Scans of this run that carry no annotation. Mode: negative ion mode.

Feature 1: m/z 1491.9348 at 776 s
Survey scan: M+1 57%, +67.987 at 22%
279.233 | 999
152.995 | 334
277.218 | 202
709.598 | 128
447.844 | 96
1255.157 | 95
1340.854 | 91
282.071 | 88

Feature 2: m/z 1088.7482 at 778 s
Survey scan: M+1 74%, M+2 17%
197.129 | 999
143.118 | 710
302.231 | 691
155.083 | 521
186.123 | 451
282.183 | 320
102.048 | 317
949.271 | 314
862.760 | 307
120.858 | 304
426.078 | 302
80.962 | 271

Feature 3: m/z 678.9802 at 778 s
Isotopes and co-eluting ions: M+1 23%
166.992 | 999
314.988 | 171
678.980 | 131
61.012 | 75
103.944 | 42
349.340 | 40
445.272 | 38

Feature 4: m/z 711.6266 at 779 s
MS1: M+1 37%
61.987 | 999
61.005 | 337
61.008 | 232
684.305 | 202
131.918 | 150
53.984 | 148

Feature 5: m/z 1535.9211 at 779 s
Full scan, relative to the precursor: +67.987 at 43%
279.233 | 999
277.217 | 307
152.995 | 203
1467.918 | 170
415.224 | 96
851.422 | 95
853.440 | 71
413.207 | 50
1120.876 | 48
625.241 | 48
1209.106 | 46
517.891 | 45
341.898 | 45
226.426 | 45

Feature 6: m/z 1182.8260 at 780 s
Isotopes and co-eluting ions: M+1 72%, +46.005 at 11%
711.716 | 999
197.129 | 814
416.391 | 633
143.117 | 580
316.127 | 567
90.996 | 528

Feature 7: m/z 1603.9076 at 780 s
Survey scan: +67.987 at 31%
279.233 | 999
277.218 | 351
710.519 | 224
152.995 | 189
1467.911 | 187
853.433 | 142
953.405 | 127
317.774 | 112
399.792 | 109
851.421 | 106
255.261 | 103
298.179 | 96
179.488 | 94
129.935 | 92
112.171 | 92
169.394 | 83

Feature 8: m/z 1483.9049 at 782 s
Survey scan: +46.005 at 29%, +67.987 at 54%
279.233 | 999
277.216 | 430
1483.911 | 424
152.995 | 303
415.225 | 217
330.671 | 91
291.742 | 87
891.184 | 87
686.891 | 80
150.948 | 75
106.893 | 70

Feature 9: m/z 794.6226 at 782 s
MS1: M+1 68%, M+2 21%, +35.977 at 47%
61.010 | 999
709.731 | 816
709.595 | 689
303.233 | 594
224.836 | 566
389.185 | 524
207.210 | 504
130.870 | 503
678.027 | 490

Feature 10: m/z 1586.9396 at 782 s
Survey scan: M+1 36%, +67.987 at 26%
279.233 | 999
152.995 | 179
280.236 | 175
415.226 | 140
1518.964 | 118
711.581 | 87
907.771 | 71
200.877 | 66
133.086 | 65
322.238 | 64
278.688 | 63
119.719 | 57
125.095 | 56

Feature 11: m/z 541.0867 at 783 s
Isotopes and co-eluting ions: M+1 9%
497.096 | 999
213.014 | 823
61.007 | 115
195.024 | 111
257.005 | 71
113.866 | 61
197.123 | 55
252.794 | 54
193.118 | 52

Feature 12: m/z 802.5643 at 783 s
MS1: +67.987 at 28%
279.233 | 999
302.244 | 621
711.273 | 359
519.793 | 306

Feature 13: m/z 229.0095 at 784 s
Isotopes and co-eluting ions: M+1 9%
229.009 | 999

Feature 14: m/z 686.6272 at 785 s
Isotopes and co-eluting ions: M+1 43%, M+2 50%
302.236 | 999
61.010 | 479
61.013 | 382
116.010 | 279
528.572 | 277
122.156 | 257
638.594 | 250
423.055 | 250
400.775 | 244

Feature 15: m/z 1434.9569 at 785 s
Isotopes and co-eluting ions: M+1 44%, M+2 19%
279.233 | 999
152.995 | 531
265.217 | 399
280.237 | 290
415.222 | 156
709.375 | 145
445.803 | 101
419.222 | 84
944.547 | 83

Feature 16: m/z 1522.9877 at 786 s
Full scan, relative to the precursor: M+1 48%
279.233 | 999
152.995 | 588
280.236 | 270
415.224 | 192
305.248 | 188
416.227 | 82
590.459 | 75
213.320 | 73
262.276 | 69
593.457 | 68

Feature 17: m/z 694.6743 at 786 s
302.237 | 999
61.012 | 685
453.859 | 305
339.270 | 293
646.208 | 291
140.999 | 275
61.004 | 232

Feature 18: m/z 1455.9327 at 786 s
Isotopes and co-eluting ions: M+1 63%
279.232 | 999
216.031 | 361
265.217 | 315
216.005 | 224
152.995 | 194
1455.947 | 132
279.160 | 113
921.623 | 111
881.961 | 107
402.971 | 107
112.092 | 96
193.028 | 96

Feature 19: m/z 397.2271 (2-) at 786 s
397.226 | 999
96.959 | 462
216.010 | 439
60.795 | 97
111.973 | 90
101.368 | 78
389.079 | 76
276.934 | 76

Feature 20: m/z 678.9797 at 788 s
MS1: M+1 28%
166.992 | 999
314.987 | 196
678.975 | 106
61.011 | 100
302.182 | 89
130.082 | 45
98.881 | 41
613.968 | 40
245.003 | 38
177.026 | 36

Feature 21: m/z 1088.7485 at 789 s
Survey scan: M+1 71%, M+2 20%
197.129 | 999
155.082 | 682
302.241 | 532
143.118 | 532
186.124 | 421
1088.738 | 357
256.202 | 338
832.183 | 324
106.133 | 312
303.240 | 300

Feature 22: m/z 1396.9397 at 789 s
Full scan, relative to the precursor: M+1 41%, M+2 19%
279.233 | 999
253.217 | 991
152.995 | 660
280.238 | 282
254.221 | 153
389.211 | 135
238.791 | 91
797.762 | 89
134.033 | 86
415.231 | 84
146.847 | 81

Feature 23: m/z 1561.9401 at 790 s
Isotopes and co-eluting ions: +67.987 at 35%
279.234 | 999
152.995 | 229
1493.934 | 145
303.233 | 125
415.226 | 109
877.435 | 75
853.443 | 70
279.200 | 52
254.944 | 47
524.976 | 40
120.555 | 39
1124.843 | 38
530.625 | 38
489.965 | 37

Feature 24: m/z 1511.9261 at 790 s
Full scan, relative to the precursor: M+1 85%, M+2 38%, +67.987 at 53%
279.233 | 999
152.995 | 295
253.217 | 258
1443.924 | 129
280.238 | 100
415.226 | 95
709.293 | 68
691.903 | 61
1216.859 | 55
1230.091 | 53
254.945 | 51
692.041 | 49
356.901 | 49
596.571 | 49
434.368 | 48
171.234 | 46

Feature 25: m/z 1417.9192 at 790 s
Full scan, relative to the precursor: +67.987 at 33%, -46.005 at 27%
279.233 | 999
253.218 | 731
152.995 | 577
302.190 | 410
709.242 | 249
227.200 | 248
1417.921 | 170
108.871 | 118

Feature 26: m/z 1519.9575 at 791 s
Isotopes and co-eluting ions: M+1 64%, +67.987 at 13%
279.233 | 999
1519.962 | 362
152.995 | 229
415.225 | 158
853.438 | 152
903.453 | 100
280.236 | 80
329.249 | 70
792.466 | 49
114.073 | 46
221.993 | 46
113.151 | 44
438.084 | 44

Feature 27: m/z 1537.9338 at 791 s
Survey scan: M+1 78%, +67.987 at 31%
279.233 | 999
152.995 | 173
853.440 | 131
415.225 | 112
1469.944 | 66
1402.232 | 61
302.188 | 60
280.237 | 47
894.633 | 44
694.650 | 39
403.825 | 38
254.944 | 36

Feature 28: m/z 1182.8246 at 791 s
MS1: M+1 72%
197.129 | 999
464.139 | 710
151.842 | 656
1046.580 | 620
93.025 | 528

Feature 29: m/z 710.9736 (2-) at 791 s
279.233 | 999
253.217 | 413
152.995 | 159
280.236 | 142
415.225 | 73
254.218 | 65
1100.306 | 46
1346.194 | 43
160.819 | 39
531.701 | 38
690.440 | 37
170.802 | 35

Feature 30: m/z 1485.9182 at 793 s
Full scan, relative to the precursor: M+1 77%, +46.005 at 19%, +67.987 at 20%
279.233 | 999
152.995 | 216
415.226 | 173
1485.906 | 83
869.412 | 55
708.544 | 43
1076.314 | 27
282.906 | 25
217.763 | 24
117.017 | 23

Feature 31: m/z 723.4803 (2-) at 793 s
279.233 | 999
152.995 | 91
280.236 | 87
415.226 | 66
302.189 | 23

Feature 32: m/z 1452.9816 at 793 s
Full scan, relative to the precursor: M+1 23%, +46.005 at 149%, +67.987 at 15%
279.233 | 999
280.236 | 886
152.995 | 524
281.239 | 367
416.230 | 159
415.225 | 127
282.243 | 121
417.232 | 113
155.000 | 91
153.999 | 91
434.241 | 64
435.245 | 63
696.464 | 57
697.472 | 55
302.187 | 50
711.241 | 36
433.235 | 34
1134.379 | 27
128.929 | 25

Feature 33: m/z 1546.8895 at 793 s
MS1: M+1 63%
279.233 | 999
623.147 | 848
304.894 | 609
302.189 | 589
360.920 | 336
711.247 | 229
342.910 | 220
401.399 | 218
150.963 | 203
331.232 | 179
177.600 | 170
230.028 | 165
108.939 | 163
149.770 | 149

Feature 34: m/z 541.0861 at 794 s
497.096 | 999
213.014 | 624
195.024 | 110
61.014 | 83
129.059 | 48
158.158 | 39
270.869 | 38

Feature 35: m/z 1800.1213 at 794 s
218.918 | 999
448.505 | 451
737.242 | 418
168.222 | 381
300.991 | 361
192.033 | 357
457.189 | 353
522.641 | 343

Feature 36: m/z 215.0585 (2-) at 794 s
194.987 | 999
166.991 | 504
218.921 | 478
96.177 | 199
182.859 | 179
128.996 | 170
186.301 | 163
66.715 | 147
116.995 | 144
138.367 | 140
88.131 | 134
93.061 | 129

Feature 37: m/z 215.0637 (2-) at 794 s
194.987 | 999
166.992 | 455
218.914 | 399
128.995 | 330
60.655 | 265
195.006 | 262
148.865 | 196
54.612 | 192
54.862 | 162
65.940 | 157
98.877 | 151

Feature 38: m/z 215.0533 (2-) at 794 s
194.987 | 999
166.992 | 950
218.908 | 691
197.118 | 310
153.129 | 273
116.994 | 264
60.653 | 255
182.857 | 228
195.005 | 225
194.969 | 214
123.355 | 210

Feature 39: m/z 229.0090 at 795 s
229.009 | 999

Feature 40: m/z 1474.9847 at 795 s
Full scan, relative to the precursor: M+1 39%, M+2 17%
279.233 | 999
152.995 | 399
280.236 | 270
415.225 | 169
305.248 | 151
433.236 | 70
416.229 | 43
306.252 | 34
721.480 | 34
695.463 | 29
277.217 | 25
722.482 | 23
696.468 | 22
153.998 | 21
434.239 | 20

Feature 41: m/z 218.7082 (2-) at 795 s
198.982 | 999
178.992 | 807
199.000 | 760
170.987 | 654
154.991 | 311
132.990 | 296
60.658 | 271
64.628 | 250
232.879 | 243
66.354 | 238
70.348 | 224

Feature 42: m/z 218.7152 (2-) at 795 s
198.999 | 999
198.981 | 966
178.992 | 742
170.987 | 657
61.010 | 527
132.990 | 457
61.014 | 422
173.453 | 354
61.639 | 353
69.385 | 327
52.750 | 323
231.315 | 322
141.452 | 318
75.168 | 292

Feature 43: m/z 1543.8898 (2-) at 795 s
279.232 | 999
355.918 | 631
711.115 | 522
576.069 | 466
810.608 | 463
710.985 | 457
157.469 | 372
355.743 | 370
896.809 | 355
269.449 | 326
111.019 | 310

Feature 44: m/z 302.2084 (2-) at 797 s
257.022 | 999
61.011 | 970
61.008 | 964
216.986 | 856
214.473 | 743
89.285 | 683
59.480 | 666

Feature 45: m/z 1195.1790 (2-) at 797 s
710.005 | 999
1210.942 | 962
1026.371 | 833
100.144 | 764
106.248 | 736
265.218 | 713
312.194 | 712
107.933 | 663
158.011 | 640
253.993 | 618

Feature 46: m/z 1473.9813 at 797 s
279.233 | 999
152.995 | 344
305.248 | 186
415.225 | 163
433.236 | 60
695.465 | 52
280.237 | 45
721.485 | 38
441.239 | 23
277.215 | 23

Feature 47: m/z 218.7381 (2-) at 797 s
198.981 | 999
170.986 | 629
198.999 | 598
178.991 | 556
132.989 | 381
190.992 | 370
60.687 | 337
210.885 | 274
163.669 | 253
58.795 | 248
93.294 | 245
68.025 | 242
190.587 | 242
63.619 | 238
89.244 | 236
71.070 | 231
52.534 | 223

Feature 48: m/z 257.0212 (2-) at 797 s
213.014 | 999
257.025 | 679
216.989 | 375
217.920 | 293
228.989 | 174
60.685 | 164
236.996 | 158
120.394 | 102
52.246 | 90
86.379 | 81

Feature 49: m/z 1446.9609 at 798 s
279.233 | 999
152.995 | 369
415.224 | 191
280.237 | 119
695.460 | 88
277.218 | 80
433.235 | 77
302.238 | 71
253.218 | 41
709.757 | 35
1131.912 | 31
657.824 | 29
506.403 | 28
426.523 | 24

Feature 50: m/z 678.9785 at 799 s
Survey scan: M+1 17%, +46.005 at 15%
166.992 | 999
314.987 | 171
678.979 | 94
61.007 | 39
61.010 | 38
330.035 | 33
619.904 | 30
85.875 | 30
78.083 | 27

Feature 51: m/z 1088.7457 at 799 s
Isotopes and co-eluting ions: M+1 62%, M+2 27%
197.129 | 999
1088.745 | 598
155.082 | 528
893.625 | 478
256.201 | 454
143.118 | 444
186.123 | 402
101.071 | 366
765.585 | 299
172.109 | 263

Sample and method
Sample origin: Mus musculus
Acquired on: Thermo Q Exactive HF-X Orbitrap
Preparation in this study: Flash-frozen liver crushed, extracted with water/methanol/MTBE with EquiSplash internal standard, reconstituted in IPA; RP C18 BEH LC, positive/negative switching, top 5 DDA on Q Exactive.
Run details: extract: water/methanol/MTBE liquid-liquid partition; strain: C57BL/6J; method: reversed phase C18 lipidomics, positive/negative switching; genotype: wild type; material: liver
Study: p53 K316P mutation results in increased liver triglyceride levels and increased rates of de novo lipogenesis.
